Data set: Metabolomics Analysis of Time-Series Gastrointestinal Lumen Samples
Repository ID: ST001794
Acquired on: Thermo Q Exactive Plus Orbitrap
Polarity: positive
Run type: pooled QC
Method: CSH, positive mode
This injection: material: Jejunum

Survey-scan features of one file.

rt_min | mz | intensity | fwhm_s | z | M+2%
2.12 | 263.2382 | 6.0e5 | 3 | 1 | -
2.12 | 368.3540 | 5.7e5 | 3 | 1 | -
2.12 | 337.2750 | 4.2e5 | 3 | 1 | -
2.12 | 738.5361 | 2.6e5 | 3 | - | -
2.12 | 245.2276 | 1.5e5 | 3 | - | -
2.12 | 396.3123 | 1.3e5 | 3 | - | -
2.14 | 226.9523 | 4.1e5 | 23 | - | -
2.15 | 214.0358 | 3.8e5 | 2 | - | -
2.16 | 196.1809 | 1.8e5 | 30 | - | -
2.16 | 198.1967 | 1.3e5 | 25 | - | -
2.16 | 214.9574 | 1.2e5 | 5 | - | -
2.18 | 300.2911 | 1.9e5 | 3 | - | -
2.18 | 403.3547 | 6.1e5 | 3 | 1 | -
2.18 | 200.1654 | 1.4e5 | 3 | - | -
2.19 | 407.2709 | 1.2e5 | 2 | - | -
2.20 | 131.1629 | 2.4e5 | 14 | - | -
2.20 | 393.2417 | 2.3e5 | 7 | - | -
2.21 | 135.1021 | 5.7e5 | 7 | - | -
2.21 | 492.3545 | 2.9e5 | 3 | 1 | -
2.21 | 469.2787 | 2.7e5 | 3 | - | -
2.21 | 464.3240 | 2.6e5 | 4 | 1 | -
2.21 | 506.3600 | 1.9e5 | 2 | - | -
2.22 | 524.5934 | 4.4e5 | 4 | 1 | -
2.22 | 1047.7400 | 3.9e5 | 2 | 1 | -
2.22 | 245.2276 | 3.2e5 | 3 | - | -
2.22 | 400.3438 | 3.2e5 | 4 | 1 | -
2.22 | 604.3138 | 3.0e5 | 5 | 1 | 42
2.22 | 524.1656 | 2.8e5 | 4 | - | -
2.22 | 1069.7212 | 2.2e5 | 3 | 1 | -
2.22 | 426.3597 | 2.2e5 | 6 | - | -
2.22 | 808.0381 | 2.1e5 | 3 | 2 | -
2.22 | 486.3802 | 1.9e5 | 4 | 1 | -
2.22 | 136.5862 | 1.5e5 | 3 | - | -
2.22 | 446.3289 | 1.4e5 | 2 | - | -
2.22 | 611.3337 | 1.4e5 | 2 | - | -
2.22 | 184.0743 | 1.3e5 | 2 | - | -
2.23 | 762.6097 | 7.3e5 | 2 | 1 | -
2.23 | 739.5336 | 6.8e5 | 3 | 1 | -
2.23 | 337.2750 | 5.2e5 | 2 | 1 | -
2.23 | 445.2553 | 5.2e5 | 3 | 1 | -
2.23 | 562.3300 | 4.6e5 | 3 | 1 | -
2.23 | 131.3415 | 4.6e5 | 3 | - | -
2.23 | 442.3545 | 3.3e5 | 6 | 1 | -
2.23 | 682.3313 | 3.3e5 | 3 | - | -
2.23 | 734.5772 | 3.2e5 | 2 | 1 | -
2.23 | 543.3473 | 3.1e5 | 2 | - | -
2.23 | 474.3924 | 3.1e5 | 3 | - | -
2.23 | 131.3447 | 3.1e5 | 3 | - | -
2.23 | 524.1430 | 3.1e5 | 3 | 1 | -
2.23 | 507.2267 | 2.9e5 | 3 | - | -
2.23 | 761.5140 | 2.7e5 | 2 | - | -
2.23 | 608.3255 | 2.5e5 | 4 | 1 | -
2.23 | 200.1928 | 1.7e5 | 13 | - | -
2.23 | 744.3012 | 1.6e5 | 3 | - | -
2.23 | 738.5350 | 1.5e5 | 2 | - | -
2.23 | 630.3081 | 1.5e5 | 2 | - | -
2.23 | 527.7024 | 1.4e5 | 3 | - | -
2.23 | 672.3021 | 1.3e5 | 3 | - | -
2.23 | 761.6134 | 1.3e5 | 2 | - | -
2.23 | 521.0752 | 1.2e5 | 3 | - | -
2.24 | 398.3280 | 4.3e5 | 6 | 1 | -
2.24 | 451.3158 | 4.2e5 | 3 | - | -
2.24 | 439.2384 | 3.6e5 | 3 | 1 | -
2.24 | 429.3341 | 2.8e5 | 3 | - | -
2.24 | 228.1969 | 1.7e5 | 4 | - | -
2.26 | 279.2331 | 2.6e5 | 3 | - | -
2.26 | 333.2414 | 2.5e5 | 5 | - | -
2.27 | 398.3642 | 1.7e5 | 3 | - | -
2.28 | 236.1686 | 3.7e5 | 7 | - | -
2.28 | 385.1678 | 1.5e5 | 3 | - | -
2.28 | 504.3081 | 5.3e5 | 4 | 1 | -
2.28 | 526.2902 | 3.6e5 | 3 | 1 | -
2.28 | 214.1096 | 2.6e5 | 9 | - | -
2.28 | 453.1555 | 1.9e5 | 3 | - | -
2.28 | 317.1800 | 1.5e5 | 3 | - | -
2.29 | 594.2781 | 1.4e5 | 3 | - | -
2.29 | 614.4867 | 1.4e5 | 3 | - | -
2.29 | 521.1433 | 1.3e5 | 4 | - | -
2.30 | 360.3640 | 7.1e5 | 3 | 1 | -
2.30 | 178.1234 | 1.3e5 | 8 | - | -
2.32 | 135.1022 | 5.0e5 | 3 | - | -
2.32 | 570.4604 | 1.6e5 | 3 | - | -
2.33 | 139.1236 | 5.6e5 | 28 | - | -
2.33 | 214.1483 | 5.5e5 | 16 | 1 | -
2.33 | 526.4336 | 1.7e5 | 3 | 1 | -
2.34 | 200.1655 | 1.6e5 | 3 | - | -
2.35 | 403.3547 | 7.5e5 | 3 | 1 | -
2.35 | 198.1775 | 2.4e5 | 9 | - | -
2.35 | 482.4072 | 1.9e5 | 3 | - | -
2.35 | 380.2786 | 1.7e5 | 3 | - | -
2.35 | 196.1622 | 1.3e5 | 19 | - | -
2.36 | 358.3693 | 2.2e5 | 3 | 1 | -
2.36 | 464.3238 | 2.2e5 | 3 | - | -
2.36 | 492.3551 | 1.9e5 | 4 | 1 | -
2.36 | 469.2795 | 1.2e5 | 3 | - | -
2.37 | 451.3160 | 4.0e5 | 4 | 1 | -
2.37 | 438.3808 | 1.6e5 | 3 | - | -
2.38 | 550.3892 | 7.4e5 | 4 | 1 | -
2.38 | 196.1803 | 1.7e5 | 15 | - | -
2.38 | 429.3342 | 1.7e5 | 4 | 1 | -
2.38 | 650.4423 | 1.6e5 | 7 | - | -
2.38 | 474.3923 | 1.6e5 | 3 | - | -
2.39 | 214.0352 | 5.6e5 | 9 | - | -
2.39 | 214.0714 | 2.2e5 | 12 | - | -
2.40 | 326.3068 | 4.6e5 | 3 | 1 | -
2.40 | 256.2645 | 2.6e5 | 3 | - | -
2.40 | 198.1953 | 1.2e5 | 11 | - | -
2.41 | 214.1456 | 4.9e5 | 5 | - | -
2.41 | 365.2679 | 2.9e5 | 3 | - | -
2.41 | 428.3752 | 5.5e5 | 4 | 1 | -
2.43 | 214.1508 | 3.1e5 | 2 | - | -
2.44 | 369.3854 | 2.8e5 | 4 | 1 | -
2.45 | 135.1021 | 6.1e5 | 6 | - | -
2.45 | 626.4293 | 4.6e5 | 4 | 1 | -
2.47 | 196.1808 | 1.6e5 | 17 | - | -
2.48 | 220.9353 | 3.1e5 | 17 | - | -
2.48 | 385.3806 | 2.9e5 | 4 | 1 | -
2.48 | 270.2806 | 2.6e5 | 3 | 1 | -
2.48 | 346.8822 | 1.4e5 | 15 | - | -
2.48 | 198.1965 | 1.4e5 | 12 | - | -
2.48 | 188.0552 | 1.9e5 | 30 | - | -
2.49 | 424.8985 | 1.3e5 | 15 | - | -
2.50 | 158.9648 | 1.3e5 | 13 | - | -
2.50 | 252.0469 | 1.3e5 | 5 | - | -
2.51 | 393.3216 | 3.4e5 | 3 | 1 | -
2.51 | 278.8944 | 2.1e5 | 16 | - | -
2.51 | 214.1504 | 4.7e5 | 3 | - | -
2.51 | 214.0679 | 1.3e5 | 11 | - | -
2.51 | 362.9278 | 1.2e5 | 15 | - | -
2.53 | 288.9233 | 5.8e5 | 16 | - | -
2.53 | 403.2834 | 1.9e5 | 3 | - | -
2.54 | 714.6089 | 3.1e5 | 2 | 1 | -
2.54 | 214.0372 | 2.9e5 | 4 | - | -
2.54 | 356.9109 | 2.6e5 | 16 | - | -
2.54 | 483.2262 | 2.0e5 | 3 | - | -
2.54 | 415.2382 | 1.9e5 | 3 | - | -
2.54 | 691.5327 | 3.5e5 | 3 | 1 | -
2.54 | 683.5464 | 3.1e5 | 2 | 1 | -
2.54 | 313.2751 | 2.7e5 | 3 | - | -
2.54 | 331.2858 | 2.6e5 | 3 | - | -
2.54 | 312.3637 | 1.9e5 | 3 | - | -
2.54 | 198.1786 | 1.9e5 | 3 | - | -
2.54 | 388.3436 | 1.6e5 | 4 | - | -
2.54 | 369.2418 | 1.5e5 | 3 | - | -
2.54 | 166.0982 | 1.3e5 | 5 | - | -
2.57 | 135.1021 | 6.0e5 | 3 | - | -
2.57 | 503.1715 | 1.6e5 | 4 | - | -
2.58 | 259.1486 | 6.3e5 | 57 | - | -
2.58 | 441.2007 | 3.7e5 | 3 | 1 | -
2.58 | 509.1887 | 2.3e5 | 4 | 1 | -
2.58 | 435.1838 | 2.2e5 | 3 | 1 | -
2.58 | 460.2713 | 1.7e5 | 29 | 1 | -
2.58 | 431.1718 | 1.2e5 | 3 | - | -
2.59 | 373.2130 | 5.9e5 | 3 | 1 | -
2.59 | 346.2756 | 4.4e5 | 2 | 1 | -
2.59 | 367.1959 | 1.8e5 | 3 | - | -
2.59 | 214.0673 | 1.6e5 | 9 | - | -
2.59 | 571.1597 | 1.4e5 | 4 | 1 | -
2.60 | 404.2967 | 1.9e5 | 3 | 1 | -
2.60 | 682.3670 | 1.5e5 | 3 | - | -
2.60 | 198.1959 | 1.3e5 | 12 | - | -
2.62 | 214.1015 | 8.0e5 | 89 | - | -
2.62 | 466.3313 | 5.9e5 | 4 | 1 | -
2.62 | 510.3939 | 3.2e5 | 4 | - | -
2.62 | 456.3701 | 1.8e5 | 12 | 1 | -
2.62 | 336.2909 | 1.6e5 | 3 | - | -
2.64 | 216.9237 | 2.0e5 | 8 | - | -
2.65 | 430.3910 | 5.2e5 | 4 | 1 | -
2.65 | 226.9523 | 4.8e5 | 26 | - | -
2.65 | 439.3160 | 3.8e5 | 3 | 1 | -
2.65 | 412.3439 | 2.3e5 | 13 | 1 | -
2.65 | 270.2805 | 2.2e5 | 3 | - | -
2.65 | 278.8945 | 1.8e5 | 7 | - | -
2.66 | 362.9279 | 1.2e5 | 6 | - | -
2.67 | 356.9109 | 2.2e5 | 7 | - | -
2.67 | 144.9828 | 2.0e5 | 8 | - | -
2.67 | 336.3277 | 1.5e5 | 3 | - | -
2.67 | 399.3961 | 3.3e5 | 4 | 1 | -
2.67 | 354.3381 | 3.0e5 | 7 | 1 | -
2.67 | 376.3201 | 2.4e5 | 3 | - | -
2.68 | 674.4657 | 8.7e5 | 3 | 1 | 13
2.68 | 702.4971 | 6.7e5 | 2 | 1 | 10
2.68 | 139.1236 | 5.8e5 | 6 | - | -
2.68 | 331.2858 | 5.2e5 | 3 | 1 | -
2.68 | 683.5462 | 4.5e5 | 2 | 1 | -
2.68 | 369.2417 | 3.0e5 | 3 | - | -
2.68 | 695.3946 | 3.0e5 | 2 | 1 | -
2.68 | 348.3124 | 3.0e5 | 3 | - | -
2.68 | 483.2260 | 2.1e5 | 3 | 1 | -
2.68 | 691.5323 | 2.0e5 | 2 | - | -
2.68 | 415.2379 | 2.0e5 | 3 | - | -
2.68 | 714.6092 | 1.7e5 | 2 | - | -
2.68 | 551.2144 | 1.6e5 | 2 | - | -
2.69 | 538.3891 | 2.6e5 | 5 | 1 | -
2.69 | 313.2751 | 2.4e5 | 2 | - | -
2.69 | 421.2553 | 1.9e5 | 3 | - | -
2.69 | 468.3469 | 1.5e5 | 3 | - | -
2.70 | 198.1787 | 1.9e5 | 2 | - | -
2.70 | 716.5538 | 1.6e5 | 3 | - | -
2.71 | 717.5486 | 2.4e5 | 2 | 1 | -
